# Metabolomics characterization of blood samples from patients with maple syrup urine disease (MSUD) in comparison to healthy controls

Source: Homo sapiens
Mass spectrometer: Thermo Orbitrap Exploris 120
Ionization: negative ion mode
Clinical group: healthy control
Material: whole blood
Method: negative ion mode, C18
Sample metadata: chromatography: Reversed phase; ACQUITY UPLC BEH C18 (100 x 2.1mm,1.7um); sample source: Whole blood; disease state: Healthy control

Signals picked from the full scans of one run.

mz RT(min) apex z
762.509 3.59 1.4e5 1
114.936 3.59 1.0e5 -
123.902 3.59 9.7e4 -
90.028 3.59 6.4e4 -
144.923 3.59 5.9e4 -
388.293 3.60 6.1e4 -
702.509 3.60 5.6e4 -
864.576 3.60 3.5e5 1
161.063 3.60 1.7e5 -
599.501 3.60 9.8e4 1
147.947 3.60 7.1e4 -
668.457 3.60 6.6e4 -
317.251 3.60 5.2e4 -
116.934 3.60 5.2e4 -
98.939 3.61 2.8e5 -
174.002 3.61 1.8e5 -
143.991 3.61 1.7e5 -
316.979 3.61 5.7e4 -
439.379 3.61 5.3e4 -
160.066 3.61 4.8e4 -
115.921 3.61 4.2e5 -
361.257 3.61 8.6e4 -
850.561 3.61 7.8e4 1
360.261 3.61 5.0e4 -
719.534 3.62 9.9e4 -
205.014 3.62 9.3e4 -
204.018 3.62 7.2e4 -
176.042 3.62 6.1e4 -
133.031 3.62 3.1e5 -
115.021 3.62 2.3e5 -
177.038 3.62 1.4e5 -
114.024 3.62 5.6e4 -
165.038 3.63 1.8e5 -
151.023 3.63 1.5e5 -
132.035 3.63 8.0e4 -
99.926 3.63 6.1e4 -
178.018 3.63 5.7e4 -
158.012 3.63 5.6e4 -
860.543 3.63 5.3e4 -
190.037 3.63 5.1e4 -
291.007 3.63 4.7e4 -
221.026 3.63 4.5e4 -
164.042 3.63 8.3e4 -
87.008 3.63 6.8e4 -
291.049 3.63 5.0e4 -
161.914 3.63 2.6e5 -
245.049 3.63 8.5e4 -
141.929 3.63 5.2e4 -
174.951 3.64 5.1e5 -
246.045 3.64 2.5e5 -
118.037 3.64 2.3e5 -
203.946 3.64 2.2e5 -
201.042 3.64 2.2e5 -
247.042 3.64 2.0e5 -
216.054 3.64 1.4e5 -
156.945 3.64 1.0e5 -
243.899 3.64 1.0e5 -
162.934 3.64 8.8e4 -
321.057 3.64 8.0e4 -
179.015 3.64 7.9e4 -
150.026 3.64 6.9e4 -
191.035 3.64 6.6e4 -
215.042 3.64 5.9e4 -
290.052 3.64 5.6e4 -
306.045 3.64 6.0e5 -
216.038 3.64 5.3e5 -
260.045 3.64 5.0e5 -
276.054 3.64 4.5e5 -
307.041 3.64 4.2e5 -
161.936 3.64 3.1e5 1
277.050 3.64 2.8e5 -
103.024 3.64 2.8e5 -
194.030 3.64 2.7e5 -
275.057 3.64 2.7e5 -
176.059 3.64 2.1e5 -
142.925 3.64 1.8e5 -
304.052 3.64 1.7e5 -
173.955 3.64 1.2e5 -
320.061 3.64 1.2e5 -
192.035 3.64 1.1e5 -
114.936 3.64 1.0e5 -
319.064 3.64 8.9e4 -
114.949 3.64 7.2e4 -
220.035 3.64 7.1e4 -
175.951 3.64 6.2e4 -
188.023 3.64 5.7e4 -
303.056 3.64 5.2e4 -
305.049 3.65 4.6e5 -
119.033 3.65 4.2e5 -
177.055 3.65 2.9e5 -
191.071 3.65 2.8e5 -
195.027 3.65 2.5e5 -
96.960 3.65 2.2e5 -
176.020 3.65 1.5e5 -
223.020 3.65 1.3e5 -
205.050 3.65 1.3e5 -
144.033 3.65 1.1e5 -
244.954 3.65 1.1e5 -
238.037 3.65 8.6e4 -
259.049 3.65 8.1e4 -
264.042 3.65 7.8e4 -
189.019 3.65 7.7e4 -
230.939 3.65 6.2e4 -
189.079 3.65 5.4e4 -
157.945 3.65 4.7e4 -
165.038 3.65 2.1e5 -
190.075 3.65 2.0e5 -
145.029 3.65 1.7e5 -
164.042 3.65 1.1e5 -
274.061 3.65 1.0e5 -
121.031 3.65 8.3e4 -
158.049 3.65 7.6e4 -
107.021 3.65 7.2e4 -
243.958 3.65 7.0e4 -
153.016 3.65 6.9e4 -
288.034 3.65 6.8e4 -
298.830 3.65 5.5e4 -
265.039 3.65 4.4e4 -
220.027 3.66 5.6e5 1
221.023 3.66 4.6e5 -
231.050 3.66 2.8e5 -
177.016 3.66 1.7e5 -
264.034 3.66 1.3e5 -
265.030 3.66 1.2e5 -
364.859 3.66 9.2e4 -
193.034 3.66 9.1e4 -
204.054 3.66 8.5e4 -
230.054 3.66 8.0e4 -
468.239 3.66 7.9e4 -
345.851 3.66 4.5e4 -
232.047 3.66 5.4e5 -
204.942 3.66 4.7e5 -
260.874 3.66 4.1e5 -
150.023 3.66 9.7e4 -
193.031 3.66 9.6e4 -
234.042 3.66 9.0e4 -
235.039 3.66 8.0e4 -
456.239 3.66 7.0e4 2
208.046 3.66 6.3e4 -
209.042 3.66 6.2e4 -
197.022 3.66 4.9e4 -
152.019 3.66 4.5e4 -
233.043 3.67 4.2e5 -
482.255 3.67 3.6e5 1
380.257 3.67 2.0e5 -
151.020 3.67 1.3e5 -
282.856 3.67 1.0e5 -
276.848 3.67 7.1e4 -
500.773 3.67 6.6e4 -
298.922 3.67 5.9e4 -
396.797 3.67 5.3e4 -
424.787 3.67 5.1e4 -
172.031 3.67 4.5e4 -
173.028 3.67 2.7e5 -
200.945 3.67 2.0e5 -
358.841 3.67 1.7e5 -
380.823 3.67 1.2e5 -
181.938 3.67 9.5e4 -
402.805 3.67 7.3e4 -
196.885 3.67 6.8e4 -
470.255 3.67 6.5e4 2
247.059 3.67 5.7e4 -
581.789 3.67 4.9e4 2
117.019 3.68 1.6e5 -
145.965 3.68 7.4e4 -
306.077 3.68 7.2e4 -
481.247 3.68 6.7e4 2
246.062 3.68 5.3e4 -
478.791 3.68 4.9e4 -
515.681 3.68 4.9e4 -
174.024 3.68 7.1e5 -
378.242 3.68 3.0e5 1
216.909 3.68 2.7e5 -
482.756 3.68 1.9e5 -
282.948 3.68 1.4e5 -
194.927 3.68 1.2e5 -
187.044 3.68 1.0e5 -
147.030 3.68 7.2e4 -
207.047 3.68 7.2e4 -
514.673 3.68 7.0e4 2
342.877 3.68 6.4e4 -
468.741 3.68 6.1e4 2
178.963 3.68 5.3e4 -
132.030 3.68 5.2e4 -
245.066 3.68 4.8e4 -
203.056 3.68 4.7e4 -
581.288 3.68 7.6e4 1
206.050 3.68 6.9e4 -
336.859 3.68 6.4e4 -
243.087 3.68 5.5e4 -
522.238 3.69 6.2e4 2
175.021 3.69 7.0e5 -
219.010 3.69 3.9e5 -
218.014 3.69 3.6e5 -
188.040 3.69 2.8e5 1
189.036 3.69 2.6e5 -
217.018 3.69 1.4e5 -
232.030 3.69 1.0e5 -
233.026 3.69 1.0e5 -
364.951 3.69 5.8e4 -
114.936 3.70 6.7e4 -
261.025 3.70 4.5e4 -
262.021 3.70 9.7e4 -
103.004 3.70 9.4e4 -
263.017 3.70 8.6e4 -
133.014 3.70 6.8e4 -
158.925 3.70 4.8e4 -
318.858 3.71 9.0e4 -
290.016 3.71 5.3e4 -
88.988 3.72 4.0e5 -
201.006 3.72 1.3e5 -
144.033 3.72 6.9e4 -
291.012 3.72 4.5e4 -
202.998 3.72 7.0e5 1
202.002 3.72 4.9e5 1
246.009 3.72 1.5e5 -
247.005 3.72 1.5e5 -
217.014 3.72 1.2e5 -
216.018 3.72 1.1e5 -
177.002 3.72 7.1e4 -
263.013 3.72 6.8e4 -
245.013 3.72 5.3e4 -
113.022 3.73 6.0e4 -
144.033 3.74 6.8e4 -
305.023 3.75 1.1e5 -
345.016 3.75 6.9e4 -
131.014 3.75 2.3e5 -
163.040 3.75 2.2e5 -
162.043 3.75 1.6e5 -
129.021 3.75 4.6e4 -
262.955 3.76 6.1e4 -
116.929 3.76 3.9e5 -
200.859 3.76 2.5e5 -
387.026 3.76 7.3e4 1
217.000 3.76 6.9e4 -
96.970 3.76 5.9e4 -
215.922 3.76 5.7e4 -
130.017 3.77 1.6e5 -
218.993 3.77 3.9e5 -
217.997 3.77 2.9e5 -
233.009 3.77 1.0e5 -
232.013 3.77 8.3e4 -
89.024 3.77 5.6e5 -
230.869 3.78 8.2e4 -
149.024 3.79 1.5e5 -
201.859 3.79 5.6e4 -
78.919 3.79 6.6e5 -
143.991 3.79 1.3e5 -
148.028 3.79 1.1e5 -
328.984 3.80 5.4e4 -
246.981 3.81 7.6e4 -
99.006 3.81 7.7e4 -
205.942 3.81 5.3e4 -
206.900 3.82 6.6e4 1
116.929 3.82 6.5e5 -
127.001 3.83 2.4e5 -
204.900 3.84 4.5e4 -
116.929 3.84 7.3e5 -
127.001 3.85 2.4e5 -
80.917 3.86 6.7e5 -
78.919 3.86 6.4e5 -
159.939 3.86 3.6e5 -
159.939 3.89 3.7e5 -
162.893 3.90 2.0e5 -
80.917 3.91 6.6e5 -
206.900 3.91 5.8e4 1
162.893 3.91 2.1e5 -
117.929 3.91 1.1e5 -
159.939 3.92 3.6e5 -
120.032 3.93 3.3e5 -
78.919 3.93 6.4e5 -
127.001 3.95 2.3e5 -
80.917 3.95 6.6e5 -
160.038 3.95 1.7e5 -
145.965 3.95 7.2e4 -
162.893 3.96 2.6e5 -
160.893 3.98 1.7e5 -
159.894 3.98 1.6e5 -
159.939 3.98 3.3e5 -
89.024 3.99 3.9e5 -
100.934 4.00 3.5e5 -
147.959 4.00 1.6e5 -
158.893 4.00 1.0e5 -
134.895 4.00 2.1e5 -
161.894 4.00 1.1e5 -
80.917 4.01 6.8e5 -
162.893 4.01 2.7e5 -
159.894 4.01 1.7e5 -
147.959 4.02 1.6e5 -
89.024 4.02 3.4e5 -
156.895 4.03 1.6e5 -
136.892 4.03 8.6e4 -
80.917 4.04 6.6e5 -
159.894 4.04 1.7e5 -
204.904 4.04 6.4e4 -
89.024 4.04 3.5e5 -
262.819 4.04 5.1e4 -
235.974 4.05 3.5e5 -
78.919 4.05 5.9e5 -
160.893 4.05 1.9e5 -
240.871 4.05 5.3e4 -
147.959 4.06 1.6e5 -
158.893 4.06 1.0e5 -
80.917 4.06 6.7e5 -
164.896 4.08 1.2e5 -
120.032 4.08 3.3e5 -
78.919 4.09 6.7e5 -
159.894 4.09 1.8e5 -
80.917 4.09 6.9e5 -
160.893 4.09 1.8e5 -
147.959 4.09 1.7e5 -
89.024 4.10 3.5e5 -
200.859 4.10 1.4e5 -
78.919 4.11 6.8e5 -
100.934 4.11 3.4e5 -
120.032 4.11 3.3e5 -
159.894 4.11 1.6e5 -
145.965 4.11 5.4e4 -
256.846 4.11 5.1e4 -
147.959 4.12 1.7e5 -
89.024 4.12 3.3e5 -
66.010 4.13 1.7e5 -
80.917 4.13 6.9e5 -
200.859 4.13 1.4e5 -
78.919 4.14 6.5e5 -
80.917 4.15 6.7e5 -
235.974 4.15 5.3e5 -
89.024 4.15 3.4e5 -
120.032 4.15 3.3e5 -
100.934 4.15 3.3e5 -
158.893 4.15 8.4e4 -
147.959 4.16 1.8e5 -
159.894 4.16 1.5e5 -
200.859 4.16 1.3e5 -
160.893 4.17 1.6e5 -
78.919 4.17 6.7e5 -
120.032 4.17 3.4e5 -
161.894 4.18 8.6e4 -
130.944 4.19 2.9e5 -
203.023 4.19 4.6e4 -
235.974 4.19 6.6e5 -
120.032 4.19 3.4e5 -
225.125 4.20 3.2e5 -
147.959 4.20 1.8e5 -
200.859 4.20 1.3e5 -
187.010 4.20 5.7e4 -
80.917 4.22 6.8e5 -
134.895 4.22 3.5e5 -
159.894 4.22 1.2e5 -
136.892 4.22 1.2e5 -
89.024 4.23 3.4e5 -
200.859 4.25 1.1e5 -
187.010 4.26 5.7e4 -
114.934 4.27 7.3e4 -
100.934 4.28 2.9e5 -
80.917 4.28 7.0e5 -
89.024 4.28 3.5e5 -
225.125 4.28 3.4e5 -
162.893 4.28 1.6e5 -
78.919 4.30 6.7e5 -
399.980 4.30 4.4e4 -
80.917 4.30 6.9e5 -
120.032 4.30 3.4e5 -
217.003 4.31 4.3e5 -
162.893 4.31 1.5e5 -
177.968 4.31 1.4e5 -
78.919 4.32 6.7e5 -
118.927 4.32 4.5e4 -
100.934 4.32 2.7e5 -
120.032 4.33 3.4e5 -
145.965 4.33 5.7e4 -
162.893 4.35 1.4e5 -
177.968 4.36 1.7e5 -
120.032 4.37 3.5e5 -
89.024 4.37 3.4e5 -
100.934 4.37 2.5e5 -
121.016 4.37 8.7e4 -
217.003 4.38 5.8e5 -
118.927 4.38 5.2e4 -
177.968 4.40 2.1e5 -
147.959 4.40 1.8e5 -
159.939 4.40 2.9e5 -
120.032 4.41 3.6e5 -
89.024 4.41 3.1e5 -
136.892 4.41 1.0e5 -
236.971 4.42 5.3e5 -
114.934 4.42 9.0e4 -
117.929 4.43 1.9e5 -
119.035 4.43 5.5e4 -
177.968 4.44 2.6e5 -
66.010 4.44 1.6e5 -
89.024 4.45 3.3e5 -
114.934 4.45 9.5e4 -
78.919 4.45 6.9e5 -
80.917 4.46 7.2e5 -
225.125 4.47 3.3e5 -
114.934 4.47 8.9e4 -
236.971 4.48 6.7e5 -
78.919 4.48 6.6e5 -
120.032 4.48 3.7e5 -
